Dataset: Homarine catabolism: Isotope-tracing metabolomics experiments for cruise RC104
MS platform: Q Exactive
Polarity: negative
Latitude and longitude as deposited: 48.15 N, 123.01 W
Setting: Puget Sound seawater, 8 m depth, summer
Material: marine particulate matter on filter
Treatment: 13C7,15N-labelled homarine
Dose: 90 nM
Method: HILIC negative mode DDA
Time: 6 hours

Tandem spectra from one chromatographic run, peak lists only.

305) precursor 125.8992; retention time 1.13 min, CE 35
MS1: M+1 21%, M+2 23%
ABUNDANT (> 30 %): 125.8989
LOW ABUNDANCE (≤ 5 %): 53.3112, 54.0940, 57.5547, 57.8496, 58.6150, 63.4868, 67.9726, 73.6187, 73.9276, 79.5530, 105.4148, 111.7081

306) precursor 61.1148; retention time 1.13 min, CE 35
ABUNDANT (> 30 %): 60.9919

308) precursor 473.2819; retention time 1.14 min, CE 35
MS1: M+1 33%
ABUNDANT (> 30 %): 473.2831
LESS ABUNDANT (5–30 %): 205.1593
LOW ABUNDANCE (≤ 5 %): 122.0126, 206.9505, 310.8782, 416.8420, 457.2523, 465.7201

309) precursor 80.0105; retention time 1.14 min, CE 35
ABUNDANT (> 30 %): 51.2967, 61.9694, 62.7057, 73.6958, 77.0881

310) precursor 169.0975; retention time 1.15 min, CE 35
ABUNDANT (> 30 %): 169.0976
LESS ABUNDANT (5–30 %): 80.9156, 125.0963, 142.0403
LOW ABUNDANCE (≤ 5 %): 115.1561

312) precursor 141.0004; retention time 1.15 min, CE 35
ABUNDANT (> 30 %): 63.9613, 74.9926, 141.0007
LESS ABUNDANT (5–30 %): 61.9096, 95.0547, 97.9300, 117.9162

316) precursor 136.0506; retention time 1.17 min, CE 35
ABUNDANT (> 30 %): 63.9613, 65.0133, 65.9974, 67.0291, 95.0239, 109.0394, 118.0403, 136.0507
LESS ABUNDANT (5–30 %): 57.0597, 76.8924, 120.8630

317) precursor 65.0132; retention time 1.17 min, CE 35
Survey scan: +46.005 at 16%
ABUNDANT (> 30 %): 65.0134
LOW ABUNDANCE (≤ 5 %): 64.0056, 64.9691

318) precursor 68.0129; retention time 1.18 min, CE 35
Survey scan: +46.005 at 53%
ABUNDANT (> 30 %): 50.0025, 68.0130
LOW ABUNDANCE (≤ 5 %): 51.6658, 60.0041, 65.9973

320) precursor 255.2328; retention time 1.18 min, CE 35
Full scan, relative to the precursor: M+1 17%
ABUNDANT (> 30 %): 255.2330

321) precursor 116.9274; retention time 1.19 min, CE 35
ABUNDANT (> 30 %): 116.9275
LESS ABUNDANT (5–30 %): 99.9246
LOW ABUNDANCE (≤ 5 %): 57.0334, 73.0283, 86.9414, 90.0086, 91.0894

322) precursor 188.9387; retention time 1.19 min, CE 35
ABUNDANT (> 30 %): 56.9946, 188.9388
LESS ABUNDANT (5–30 %): 59.9841
LOW ABUNDANCE (≤ 5 %): 147.0668, 162.9597

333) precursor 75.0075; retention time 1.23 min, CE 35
ABUNDANT (> 30 %): 75.0076
LESS ABUNDANT (5–30 %): 59.9661
LOW ABUNDANCE (≤ 5 %): 50.1008, 62.8400, 65.5472, 68.2836, 72.9920

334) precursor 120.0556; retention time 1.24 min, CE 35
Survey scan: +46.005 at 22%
ABUNDANT (> 30 %): 120.0556
LOW ABUNDANCE (≤ 5 %): 58.9560, 65.0133, 65.9974, 79.0290, 115.0659

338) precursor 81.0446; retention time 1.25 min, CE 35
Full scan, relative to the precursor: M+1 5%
ABUNDANT (> 30 %): 81.0446
LESS ABUNDANT (5–30 %): 64.0181, 65.0133

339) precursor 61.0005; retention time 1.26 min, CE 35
ABUNDANT (> 30 %): 60.9919

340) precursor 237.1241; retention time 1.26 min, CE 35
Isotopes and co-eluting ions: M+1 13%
ABUNDANT (> 30 %): 237.1244
LESS ABUNDANT (5–30 %): 193.1341
LOW ABUNDANCE (≤ 5 %): 62.9805, 70.8895, 70.9122, 77.0220, 150.1279, 160.8039, 191.1187, 210.0779

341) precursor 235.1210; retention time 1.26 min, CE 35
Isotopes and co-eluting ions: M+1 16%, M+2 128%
ABUNDANT (> 30 %): 177.0915, 235.1214
LESS ABUNDANT (5–30 %): 218.0947, 220.0977
LOW ABUNDANCE (≤ 5 %): 148.0520, 149.0963, 190.0994, 201.0914, 203.0711, 207.1385, 216.1025, 217.0868, 217.1107, 220.1472

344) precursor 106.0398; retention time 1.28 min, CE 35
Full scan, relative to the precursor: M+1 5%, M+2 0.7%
ABUNDANT (> 30 %): 106.0399
LESS ABUNDANT (5–30 %): 64.0181, 65.0133
LOW ABUNDANCE (≤ 5 %): 79.0291

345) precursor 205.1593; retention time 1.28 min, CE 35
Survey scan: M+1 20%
ABUNDANT (> 30 %): 205.1594
LESS ABUNDANT (5–30 %): 56.9946
LOW ABUNDANCE (≤ 5 %): 59.9841, 72.9686, 125.8987, 166.0535, 189.1281

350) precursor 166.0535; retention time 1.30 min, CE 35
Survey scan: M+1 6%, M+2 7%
ABUNDANT (> 30 %): 79.9562, 166.0536
LOW ABUNDANCE (≤ 5 %): 80.9640

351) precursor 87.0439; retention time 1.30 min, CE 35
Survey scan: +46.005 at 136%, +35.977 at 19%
ABUNDANT (> 30 %): 87.0439
LOW ABUNDANCE (≤ 5 %): 70.8873, 77.0311

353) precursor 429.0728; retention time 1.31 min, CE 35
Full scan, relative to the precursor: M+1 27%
ABUNDANT (> 30 %): 205.0264, 225.0331, 245.0395, 285.0522, 329.0429, 429.0728
LESS ABUNDANT (5–30 %): 185.0203, 218.7904, 249.0171, 265.0457, 289.0297, 305.0584, 309.0360, 409.0669

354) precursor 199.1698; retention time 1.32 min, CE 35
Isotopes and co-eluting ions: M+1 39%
ABUNDANT (> 30 %): 199.1699
LOW ABUNDANCE (≤ 5 %): 55.9095, 58.0664, 62.8927, 65.0133, 65.0582, 106.0398, 119.1153, 130.0405, 141.9860, 142.9937, 157.0512

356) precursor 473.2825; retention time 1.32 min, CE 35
ABUNDANT (> 30 %): 473.2832
LESS ABUNDANT (5–30 %): 205.1596
LOW ABUNDANCE (≤ 5 %): 96.9587, 115.1478, 188.9392, 205.2615, 226.9984, 271.9726, 296.1331, 321.8968, 380.9650, 416.8420, 457.2520

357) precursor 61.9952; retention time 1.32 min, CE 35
ABUNDANT (> 30 %): 61.9872, 61.9953
LOW ABUNDANCE (≤ 5 %): 60.9919

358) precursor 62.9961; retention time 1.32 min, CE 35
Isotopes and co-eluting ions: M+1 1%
ABUNDANT (> 30 %): 62.9962
LOW ABUNDANCE (≤ 5 %): 60.9919

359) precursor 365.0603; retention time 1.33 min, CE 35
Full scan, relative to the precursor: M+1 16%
ABUNDANT (> 30 %): 365.0608
LESS ABUNDANT (5–30 %): 161.0202, 181.0267, 201.0331, 205.0104, 221.0393, 225.0166, 241.0459, 245.0231, 265.0296, 285.0362, 305.0415, 325.0486, 345.0549

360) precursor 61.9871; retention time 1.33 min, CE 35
ABUNDANT (> 30 %): 61.9873, 61.9953
LOW ABUNDANCE (≤ 5 %): 60.9920

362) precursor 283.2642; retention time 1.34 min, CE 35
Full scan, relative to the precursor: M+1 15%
ABUNDANT (> 30 %): 283.2646
LOW ABUNDANCE (≤ 5 %): 283.1005

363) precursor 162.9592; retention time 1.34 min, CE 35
ABUNDANT (> 30 %): 56.9946, 122.9665, 140.9772
LESS ABUNDANT (5–30 %): 121.0509, 162.9592
LOW ABUNDANCE (≤ 5 %): 82.0399, 120.0558, 136.0506

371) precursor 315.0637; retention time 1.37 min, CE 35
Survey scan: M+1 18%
ABUNDANT (> 30 %): 315.0643
LESS ABUNDANT (5–30 %): 131.0294, 151.0356, 171.0423, 191.0486, 211.0546, 255.0449, 271.1709, 275.0520, 295.0577
LOW ABUNDANCE (≤ 5 %): 70.9927, 215.0326, 231.0614, 253.1604

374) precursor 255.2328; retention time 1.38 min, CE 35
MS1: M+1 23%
ABUNDANT (> 30 %): 255.2330

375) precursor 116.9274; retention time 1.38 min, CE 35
ABUNDANT (> 30 %): 116.9275
LESS ABUNDANT (5–30 %): 99.9247
LOW ABUNDANCE (≤ 5 %): 73.0283, 90.0087

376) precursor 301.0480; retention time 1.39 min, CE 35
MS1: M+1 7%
ABUNDANT (> 30 %): 301.0482
LESS ABUNDANT (5–30 %): 137.0197, 157.0263, 177.0326, 197.0390, 221.0226, 241.0292, 261.0358, 281.0419
LOW ABUNDANCE (≤ 5 %): 181.0101, 201.0171, 217.0455, 257.1183, 257.1549

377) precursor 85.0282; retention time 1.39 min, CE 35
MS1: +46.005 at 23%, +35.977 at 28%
ABUNDANT (> 30 %): 85.0283
LESS ABUNDANT (5–30 %): 54.9199, 65.0162, 68.9551

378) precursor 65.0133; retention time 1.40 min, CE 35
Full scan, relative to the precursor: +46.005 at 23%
ABUNDANT (> 30 %): 65.0133
LOW ABUNDANCE (≤ 5 %): 60.0084

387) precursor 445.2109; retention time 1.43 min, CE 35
ABUNDANT (> 30 %): 445.2118
LESS ABUNDANT (5–30 %): 79.9562, 96.9590, 136.9903
LOW ABUNDANCE (≤ 5 %): 73.0283, 80.9640, 95.9510, 195.0327, 220.1528, 221.0219, 225.1176, 241.0283, 253.0763, 312.7610

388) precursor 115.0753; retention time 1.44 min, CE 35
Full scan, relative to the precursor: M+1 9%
ABUNDANT (> 30 %): 115.0754
LESS ABUNDANT (5–30 %): 71.0126, 71.0491, 73.0396, 97.9301

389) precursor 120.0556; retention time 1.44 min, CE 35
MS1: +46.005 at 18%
ABUNDANT (> 30 %): 120.0557
LOW ABUNDANCE (≤ 5 %): 65.0133, 65.9974, 73.9987, 79.0290, 93.0079, 107.1375

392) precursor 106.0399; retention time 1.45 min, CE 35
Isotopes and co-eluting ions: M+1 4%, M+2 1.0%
ABUNDANT (> 30 %): 106.0400
LESS ABUNDANT (5–30 %): 64.0181, 65.0133
LOW ABUNDANCE (≤ 5 %): 56.0334

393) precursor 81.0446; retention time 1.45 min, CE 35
ABUNDANT (> 30 %): 81.0447
LESS ABUNDANT (5–30 %): 65.0134
LOW ABUNDANCE (≤ 5 %): 64.0181

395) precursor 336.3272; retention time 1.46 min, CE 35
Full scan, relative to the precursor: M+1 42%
ABUNDANT (> 30 %): 336.3276
LOW ABUNDANCE (≤ 5 %): 53.0576, 58.0286, 110.9161, 169.9828, 173.9325, 186.8516, 221.2033, 297.0040, 313.9176

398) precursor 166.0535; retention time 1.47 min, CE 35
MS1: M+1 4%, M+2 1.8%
ABUNDANT (> 30 %): 79.9562, 166.0536
LOW ABUNDANCE (≤ 5 %): 80.9640

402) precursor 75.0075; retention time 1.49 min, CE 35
ABUNDANT (> 30 %): 75.0076
LESS ABUNDANT (5–30 %): 59.9661
LOW ABUNDANCE (≤ 5 %): 51.2944, 58.2157, 60.0153, 61.3359, 63.0319, 63.6376, 63.9100, 64.9596, 72.9919

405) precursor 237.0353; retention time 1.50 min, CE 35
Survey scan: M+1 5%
ABUNDANT (> 30 %): 237.0354
LESS ABUNDANT (5–30 %): 133.0261, 153.0324, 193.1340, 197.0226, 217.0289
LOW ABUNDANCE (≤ 5 %): 96.9589, 113.0195, 160.0230, 177.0155, 193.0870, 210.0783, 216.9733, 216.9861

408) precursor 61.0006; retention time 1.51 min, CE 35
ABUNDANT (> 30 %): 60.9919

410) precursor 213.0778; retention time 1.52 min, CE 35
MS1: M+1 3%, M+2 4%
ABUNDANT (> 30 %): 213.0782
LESS ABUNDANT (5–30 %): 63.9613, 64.9691, 147.1000, 149.1156
LOW ABUNDANCE (≤ 5 %): 92.0494, 93.0527, 136.0429, 137.0464, 141.0006, 142.0043, 148.1124, 156.0117, 157.0154

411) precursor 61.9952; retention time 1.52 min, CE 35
ABUNDANT (> 30 %): 61.9872, 61.9953
LOW ABUNDANCE (≤ 5 %): 60.9919

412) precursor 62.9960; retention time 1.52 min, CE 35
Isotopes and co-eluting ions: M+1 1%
ABUNDANT (> 30 %): 62.9962
LOW ABUNDANCE (≤ 5 %): 60.9919

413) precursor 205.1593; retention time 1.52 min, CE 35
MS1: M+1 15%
ABUNDANT (> 30 %): 205.1594
LESS ABUNDANT (5–30 %): 56.9946
LOW ABUNDANCE (≤ 5 %): 59.9841, 72.9686, 79.9563, 123.9012, 125.8987, 166.0534, 185.0203, 189.1278

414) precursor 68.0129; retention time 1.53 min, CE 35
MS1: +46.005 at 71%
ABUNDANT (> 30 %): 50.0024, 68.0130
LOW ABUNDANCE (≤ 5 %): 64.8962, 65.9973

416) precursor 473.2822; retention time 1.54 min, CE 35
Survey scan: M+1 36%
ABUNDANT (> 30 %): 473.2831
LESS ABUNDANT (5–30 %): 205.1596
LOW ABUNDANCE (≤ 5 %): 58.0772, 96.9359, 113.0231, 128.0757, 174.2201, 180.1651, 267.1147, 335.9580, 378.7355, 416.8402, 457.2523

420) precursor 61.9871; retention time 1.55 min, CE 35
ABUNDANT (> 30 %): 61.9872, 61.9953
LOW ABUNDANCE (≤ 5 %): 60.9920

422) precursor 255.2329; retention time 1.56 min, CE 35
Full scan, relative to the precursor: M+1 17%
ABUNDANT (> 30 %): 255.2330
LOW ABUNDANCE (≤ 5 %): 255.0687

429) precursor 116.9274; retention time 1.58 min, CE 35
ABUNDANT (> 30 %): 116.9275
LESS ABUNDANT (5–30 %): 99.9247
LOW ABUNDANCE (≤ 5 %): 73.0283, 73.9082, 90.0085, 96.0812, 100.9247

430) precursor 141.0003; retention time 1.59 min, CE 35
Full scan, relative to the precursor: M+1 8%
ABUNDANT (> 30 %): 63.9613, 74.9926, 141.0008
LESS ABUNDANT (5–30 %): 57.9835, 119.1516

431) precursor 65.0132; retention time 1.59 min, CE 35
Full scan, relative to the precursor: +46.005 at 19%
ABUNDANT (> 30 %): 65.0133
LOW ABUNDANCE (≤ 5 %): 64.0055, 64.9691

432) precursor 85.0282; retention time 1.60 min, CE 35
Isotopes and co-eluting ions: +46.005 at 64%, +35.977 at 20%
ABUNDANT (> 30 %): 84.9500, 85.0283
LESS ABUNDANT (5–30 %): 84.9896, 85.0031

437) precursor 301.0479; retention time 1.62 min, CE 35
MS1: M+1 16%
ABUNDANT (> 30 %): 301.0484
LESS ABUNDANT (5–30 %): 137.0199, 157.0264, 177.0327, 181.0099, 197.0390, 216.2152, 221.0230, 241.0288, 257.1186, 257.1548, 261.0359, 281.0417
LOW ABUNDANCE (≤ 5 %): 216.2022
